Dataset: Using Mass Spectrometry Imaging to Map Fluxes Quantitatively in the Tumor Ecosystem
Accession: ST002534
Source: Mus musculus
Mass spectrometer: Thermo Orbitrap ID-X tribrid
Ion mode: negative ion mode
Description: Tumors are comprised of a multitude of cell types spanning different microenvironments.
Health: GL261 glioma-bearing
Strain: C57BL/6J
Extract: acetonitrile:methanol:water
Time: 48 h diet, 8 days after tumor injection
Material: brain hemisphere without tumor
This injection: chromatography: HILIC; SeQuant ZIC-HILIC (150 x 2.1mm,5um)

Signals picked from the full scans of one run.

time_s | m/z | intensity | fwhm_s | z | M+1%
129 | 288.987 | 3.5e3 | 13 | - | -
129 | 89.032 | 2.4e3 | 15 | - | -
129 | 89.033 | 2.3e3 | 17 | - | -
129 | 89.050 | 1.9e3 | 15 | - | -
129 | 89.075 | 1.8e3 | 19 | - | -
129 | 88.999 | 1.6e3 | 17 | - | -
129 | 89.037 | 1.5e3 | 19 | - | -
129 | 88.997 | 1.4e3 | 17 | - | -
131 | 154.947 | 1.4e4 | 11 | - | -
131 | 130.931 | 4.5e3 | 11 | - | -
131 | 135.045 | 4.4e3 | 13 | - | -
131 | 325.185 | 3.3e3 | 30 | - | -
131 | 163.040 | 3.1e3 | 9 | - | -
131 | 74.991 | 2.6e3 | 30 | - | -
131 | 298.990 | 1.8e3 | 23 | - | -
131 | 173.009 | 1.4e3 | 11 | - | -
132 | 194.906 | 2.0e4 | 15 | - | -
132 | 191.020 | 8.7e3 | 8 | - | -
132 | 83.025 | 6.2e3 | 19 | - | -
132 | 77.970 | 5.5e3 | 11 | - | -
132 | 78.967 | 5.0e3 | 19 | - | -
132 | 99.009 | 4.2e3 | 9 | - | -
132 | 119.035 | 3.4e3 | 13 | - | -
132 | 78.959 | 3.0e3 | 13 | - | -
132 | 178.018 | 2.1e3 | 9 | - | -
132 | 169.098 | 1.3e3 | 8 | - | -
134 | 93.001 | 1.2e4 | 10 | - | -
134 | 152.002 | 1.1e4 | 10 | - | -
134 | 175.025 | 4.8e3 | 8 | - | -
134 | 79.957 | 3.8e3 | 15 | - | -
134 | 170.997 | 2.5e3 | 11 | - | -
134 | 87.045 | 2.3e3 | 10 | - | -
134 | 117.056 | 2.0e3 | 8 | - | -
134 | 140.986 | 1.4e3 | 8 | - | -
136 | 91.021 | 2.0e4 | 6 | - | -
136 | 116.927 | 5.6e3 | 6 | - | -
136 | 73.029 | 2.2e3 | 23 | - | -
136 | 396.864 | 2.1e3 | 21 | - | -
136 | 268.946 | 1.8e3 | 10 | - | -
136 | 242.176 | 1.7e3 | 17 | - | -
